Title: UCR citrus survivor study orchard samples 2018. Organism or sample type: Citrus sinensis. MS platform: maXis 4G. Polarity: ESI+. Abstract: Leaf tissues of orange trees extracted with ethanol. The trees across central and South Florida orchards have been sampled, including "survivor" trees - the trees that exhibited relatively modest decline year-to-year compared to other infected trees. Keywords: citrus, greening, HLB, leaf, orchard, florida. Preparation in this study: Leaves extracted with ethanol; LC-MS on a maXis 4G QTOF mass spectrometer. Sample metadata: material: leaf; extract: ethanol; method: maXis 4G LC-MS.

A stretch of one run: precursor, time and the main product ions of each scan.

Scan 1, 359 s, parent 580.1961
Product m/z, rel_int
265.0845, 100
266.0879, 16
338.1006, 31
339.1067, 7

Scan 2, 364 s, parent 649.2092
Product m/z, rel_int
189.0524, 14
205.0512, 8
225.0943, 8
243.0633, 28
243.1017, 17
259.0965, 46
262.0769, 13
270.0723, 43
278.0647, 8
279.0782, 46
280.0881, 15
287.0746, 21
288.0847, 56
296.0814, 18
297.0438, 11
297.0908, 21
315.0540, 10
333.0656, 14
391.1198, 27
391.2461, 14
392.1175, 11
399.1206, 100
400.1231, 37
401.1105, 10
402.1283, 32
407.1441, 14
408.1292, 60
409.1302, 10
410.1231, 32
416.1129, 19
520.1731, 18
520.6752, 18
521.1662, 15
528.1629, 32
528.6714, 13
529.1656, 15

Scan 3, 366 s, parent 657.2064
Product m/z, rel_int
131.0510, 16
161.0574, 15
175.0441, 19
184.0826, 21
199.1296, 15
200.1047, 100
201.1108, 24
204.1009, 19
210.0956, 26
227.0308, 19
229.0859, 45
230.0874, 19
243.1005, 23
259.0972, 40
270.0759, 38
276.0623, 17
285.0695, 25
307.0984, 15
313.0896, 16
326.0353, 17
326.1487, 18
335.2207, 25
337.1402, 21
375.0718, 16
396.1787, 92
397.1298, 51
397.1837, 31
407.1171, 26
412.2470, 36
414.3190, 21
416.2226, 31
417.2178, 20
536.1665, 15
655.1841, 19
655.3435, 16
657.2015, 27

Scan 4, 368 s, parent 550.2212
Product m/z, rel_int
189.0558, 3
190.0594, 4
193.0886, 3
208.1139, 4
229.0805, 3
243.1009, 3
259.0974, 7
265.0843, 5
267.0636, 55
268.0642, 7
269.0667, 3
284.0938, 2
286.0689, 3
289.1136, 3
295.0934, 4
297.0598, 3
306.1426, 3
323.1488, 3
324.0916, 3
447.1344, 4
448.1417, 3
449.1533, 2
462.1632, 6
465.1472, 11
466.1454, 3
477.1765, 3
480.1696, 18
481.1720, 2
492.1807, 4
495.1935, 28
496.1994, 8
520.2126, 4
521.2136, 3
550.2207, 100

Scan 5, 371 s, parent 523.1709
Product m/z, rel_int
225.0524, 5
243.1027, 7
265.0827, 44
266.0856, 6
279.0622, 47
280.0680, 8
280.1304, 100
280.2645, 8
281.0747, 10
281.1330, 17
297.1101, 7
298.2733, 4
335.2579, 10
521.1585, 36
523.1713, 33

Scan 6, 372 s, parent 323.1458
Product m/z, rel_int
105.0321, 4
121.0990, 3
159.1197, 3
161.1343, 6
203.1786, 7
211.0772, 3
213.0573, 3
219.1710, 3
227.0575, 5
239.0679, 5
255.0491, 6
270.0756, 61
272.1525, 5
280.1308, 50
281.0784, 36
281.1342, 10
282.0811, 11
290.0818, 3
294.0735, 4
299.0935, 5
321.2089, 3
321.2478, 3
323.1458, 100

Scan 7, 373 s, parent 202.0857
Product m/z, rel_int
115.0548, 5
143.0732, 2
144.0796, 42
145.0832, 7
160.0755, 2
168.0458, 3
169.0528, 2
172.0766, 40
173.0810, 5
174.0902, 3
186.0548, 3
187.0575, 2
202.0860, 100

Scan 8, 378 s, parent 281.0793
Product m/z, rel_int
85.0650, 3
85.0872, 3
91.0543, 4
105.0337, 3
121.1016, 3
131.0517, 3
133.0628, 2
144.0553, 3
146.0738, 4
161.1330, 3
162.1362, 3
178.0621, 3
180.0481, 3
182.0989, 4
188.0856, 3
189.0555, 3
193.0939, 3
194.0972, 3
197.0559, 2
201.1572, 4
203.1850, 3
213.0551, 3
219.1823, 2
225.0738, 3
228.0554, 3
230.0815, 4
233.9627, 3
234.1176, 3
236.1505, 4
237.1453, 3
239.0645, 3
240.0754, 3
247.1625, 3
258.0815, 5
270.0574, 3
281.0795, 100

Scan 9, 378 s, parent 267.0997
Product m/z, rel_int
82.0745, 15
84.9602, 8
93.0737, 8
109.0640, 8
116.0042, 7
123.0766, 8
125.0273, 10
128.0569, 7
135.0409, 8
135.0806, 15
139.1109, 15
147.0032, 9
163.0745, 21
165.1004, 24
168.0535, 8
168.0857, 10
178.0439, 8
179.1059, 8
180.0666, 10
181.0936, 13
185.0608, 9
198.1328, 9
201.0053, 8
202.0745, 8
205.0491, 16
209.1408, 13
217.0641, 9
217.0839, 8
227.0395, 8
239.0119, 8
239.0407, 8
247.0188, 8
250.0677, 8
256.0639, 9
257.0841, 33
267.1005, 100

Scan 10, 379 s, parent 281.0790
Product m/z, rel_int
84.9599, 4
86.0557, 4
92.0463, 3
95.0474, 4
95.0825, 4
99.8705, 5
111.1133, 3
115.0738, 6
121.0646, 3
128.0610, 7
133.0641, 11
139.1107, 3
164.1427, 3
183.0816, 6
187.0415, 3
189.0574, 5
193.0519, 4
193.0809, 3
196.1152, 4
206.0966, 6
207.0551, 4
216.9146, 6
225.0727, 11
235.0892, 4
239.0416, 3
240.0242, 4
248.1283, 3
255.0126, 4
258.0719, 4
258.0956, 5
262.1387, 4
263.0623, 4
267.0936, 4
270.0523, 6
277.0692, 12
281.0803, 100

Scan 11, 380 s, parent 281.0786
Product m/z, rel_int
97.0726, 5
105.0360, 4
107.0532, 5
107.0824, 5
120.0440, 5
123.1152, 4
133.0677, 6
135.0821, 7
155.0697, 4
163.1463, 5
165.1288, 4
169.0908, 5
178.0558, 5
181.0809, 5
183.0821, 4
193.0864, 9
196.1151, 5
201.1678, 4
203.0300, 4
203.1821, 7
208.1197, 5
210.0538, 11
221.1251, 5
223.0542, 4
224.1068, 6
229.0903, 4
234.1223, 5
236.0983, 6
252.1427, 4
254.0915, 4
258.0795, 4
259.0973, 4
264.1358, 6
264.2537, 6
279.1940, 7
281.0807, 100

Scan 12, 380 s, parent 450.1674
Product m/z, rel_int
106.0701, 2
119.0836, 2
121.0298, 11
121.0999, 2
123.1204, 2
159.0830, 2
175.0400, 2
189.1291, 3
193.1246, 3
199.1098, 3
221.1199, 2
222.0907, 27
223.0935, 6
224.1149, 3
229.0847, 5
230.0984, 2
240.1008, 4
242.1189, 12
243.1181, 3
251.0698, 42
252.0678, 8
275.0852, 3
283.1685, 3
311.2653, 14
312.2606, 6
362.1397, 3
391.1743, 2
427.1472, 2
428.0980, 2
429.2231, 2
431.0842, 2
433.2018, 2
436.1528, 2
448.2055, 4
448.2544, 3
450.1681, 100

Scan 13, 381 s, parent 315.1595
Product m/z, rel_int
175.0389, 15
203.0337, 100
204.0367, 10
215.0555, 6
243.0537, 8
258.0758, 7
259.0965, 30
260.1003, 7
272.0927, 8
282.0818, 9
284.0556, 6
286.0710, 60
287.0724, 11
301.0946, 7
315.1597, 50

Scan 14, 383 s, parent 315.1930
Product m/z, rel_int
215.0584, 3
243.0509, 2
243.1026, 1
256.0590, 2
257.0662, 3
258.0751, 5
272.0932, 1
282.0843, 5
284.0560, 2
285.0590, 1
286.0710, 25
287.0741, 4
301.0638, 2
301.0930, 5
313.1400, 2
315.1938, 100

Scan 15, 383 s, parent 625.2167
Product m/z, rel_int
165.0685, 5
182.0702, 4
183.0784, 7
210.0659, 5
211.0752, 7
227.0697, 15
229.0863, 5
243.1006, 9
262.0738, 6
271.0797, 10
272.0693, 8
273.0732, 4
280.0860, 37
281.0763, 11
282.0803, 5
289.0901, 53
290.0938, 7
296.0561, 4
297.0652, 7
349.1671, 5
366.1698, 8
383.1318, 14
384.1060, 5
384.1388, 6
392.1275, 100
393.1283, 20
394.1255, 5
399.1416, 8
401.1334, 26
402.1383, 6
504.1689, 34
504.6693, 20
505.1687, 15
505.2452, 6
506.1495, 5

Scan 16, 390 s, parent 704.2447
Product m/z, rel_int
284.0541, 7
324.0836, 9
339.1082, 4
351.1193, 100
352.1238, 22
353.1317, 12
354.1330, 65
355.1366, 9
366.1686, 11
376.1158, 55
377.1191, 12

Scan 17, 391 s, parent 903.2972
Product m/z, rel_int
284.0546, 6
324.0868, 10
339.1093, 5
354.1336, 100
355.1378, 27
356.1407, 5
392.0783, 5
410.0900, 4
428.1013, 6
745.2080, 22
746.2118, 7
763.2162, 17
764.2183, 6

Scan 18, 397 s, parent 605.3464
Product m/z, rel_int
125.0575, 7
161.1331, 10
259.1681, 42
260.1712, 6
361.2359, 100
362.2405, 23

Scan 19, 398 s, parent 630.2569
Product m/z, rel_int
187.0396, 12
229.0851, 14
243.1047, 11
245.1192, 32
259.0968, 8
267.0399, 10
272.0874, 10
273.0927, 16
281.0773, 14
282.0784, 24
283.0937, 9
287.0803, 9
289.0924, 18
290.0877, 11
291.1049, 52
369.1345, 34
370.1453, 10
377.1169, 8
386.1656, 9
388.2015, 10
389.1538, 10
394.1281, 30
395.1520, 100
395.6576, 30
396.1695, 12
402.1383, 15
403.1378, 15
404.1541, 29
404.6531, 12
507.1610, 15
507.6694, 11
508.2037, 23
508.6983, 12
627.1976, 24
627.3930, 17
628.2207, 16

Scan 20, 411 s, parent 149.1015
Product m/z, rel_int
81.0547, 3
91.0340, 2
93.0502, 26
95.0655, 1
105.0482, 3
107.0632, 22
121.0758, 17
149.1020, 100

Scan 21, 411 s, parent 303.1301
Product m/z, rel_int
105.0483, 7
107.0632, 4
119.0591, 4
121.0736, 5
125.0307, 10
133.0746, 4
135.0583, 3
135.0884, 8
161.0989, 27
162.1048, 4
163.0379, 3
179.1038, 3
181.0855, 3
189.0154, 5
195.0589, 4
201.0835, 41
201.1164, 3
202.0932, 5
211.0274, 3
219.0891, 4
229.0407, 4
241.0244, 3
243.0511, 7
244.0094, 5
245.0647, 19
258.0241, 14
259.0227, 6
265.0280, 3
269.0131, 6
272.0013, 10
273.0067, 3
286.0120, 10
287.0191, 28
288.0177, 5
291.0461, 3
303.1314, 100

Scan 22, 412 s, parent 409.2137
Product m/z, rel_int
81.0361, 18
83.0517, 6
93.0310, 6
95.0452, 14
107.0406, 7
109.0553, 18
119.0363, 7
121.0518, 18
123.0675, 16
133.0461, 9
135.0608, 19
137.0768, 16
147.0567, 8
149.0699, 28
161.0655, 10
163.0798, 12
175.0757, 6
177.0915, 8
189.0853, 14
191.0998, 10
200.0250, 11
203.0966, 23
205.1112, 19
217.1058, 8
226.9763, 8
229.0996, 7
231.1148, 6
244.9793, 10
245.0269, 17
257.1209, 9
259.1368, 8
271.1299, 8
285.1402, 10
350.9742, 12
407.0229, 9
409.2133, 100

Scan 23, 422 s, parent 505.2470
Product m/z, rel_int
161.1297, 2
177.0517, 2
181.0893, 5
189.0530, 4
193.0521, 3
201.1119, 3
213.0514, 3
222.0899, 13
229.0543, 2
229.0834, 4
243.1003, 4
245.0437, 2
245.1151, 2
251.0683, 5
259.0964, 11
260.1044, 2
265.0900, 4
266.1564, 5
267.1602, 3
275.0943, 7
276.0964, 2
281.0806, 10
303.0979, 2
306.1462, 26
307.1525, 3
337.2884, 2
363.2915, 6
369.1079, 2
390.1610, 2
471.1813, 2
473.1813, 2
485.2032, 2
503.1587, 3
503.2843, 3
503.3159, 3
505.2474, 100

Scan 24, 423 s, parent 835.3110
Product m/z, rel_int
189.0560, 6
251.0658, 5
265.0827, 14
365.1364, 5
367.1170, 7
368.1486, 12
471.1860, 6
493.1642, 100
494.1674, 27
495.1717, 6

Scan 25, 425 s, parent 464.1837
Product m/z, rel_int
222.0891, 16
265.0842, 100
266.0879, 15
464.1856, 76

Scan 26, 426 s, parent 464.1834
Product m/z, rel_int
222.0899, 18
265.0841, 100
266.0883, 15
464.1838, 79

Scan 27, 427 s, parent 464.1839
Product m/z, rel_int
200.1080, 11
222.0903, 18
265.0845, 100
266.0858, 13
464.1844, 78

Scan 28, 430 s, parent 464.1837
Product m/z, rel_int
200.1071, 7
222.0884, 16
265.0839, 99
266.0878, 18
464.1846, 100

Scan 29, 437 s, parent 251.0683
Product m/z, rel_int
99.0802, 4
109.1016, 10
120.0436, 3
121.1027, 9
123.1207, 3
124.1217, 5
145.0199, 5
149.1362, 4
157.0733, 2
157.0969, 3
163.0291, 6
164.0630, 5
166.0819, 3
168.0802, 3
177.0555, 4
180.0781, 5
183.1041, 4
186.0456, 7
191.1819, 4
194.0986, 3
195.0670, 16
196.1061, 5
198.0907, 5
204.0547, 4
209.0953, 4
210.1975, 3
222.1287, 4
227.9639, 5
235.1695, 3
235.2075, 5
236.0930, 5
247.0971, 5
249.1166, 4
251.0694, 100

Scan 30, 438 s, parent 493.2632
Product m/z, rel_int
104.1300, 1
163.1812, 1
168.1196, 1
175.0755, 1
180.1161, 1
184.1118, 2
185.0909, 1
187.1167, 1
189.0944, 2
206.1562, 1
208.1509, 1
213.0968, 4
223.1799, 1
224.1896, 3
232.1542, 1
236.1993, 2
245.1763, 1
248.1944, 2
251.1203, 5
260.2023, 1
265.1393, 20
266.1410, 5
266.2076, 2
267.1543, 3
269.1349, 1
283.1146, 1
293.1828, 1
297.1691, 1
317.1837, 1
420.2453, 1
422.2654, 2
436.2760, 1
460.2785, 1
476.3245, 3
478.3304, 1
493.2638, 100
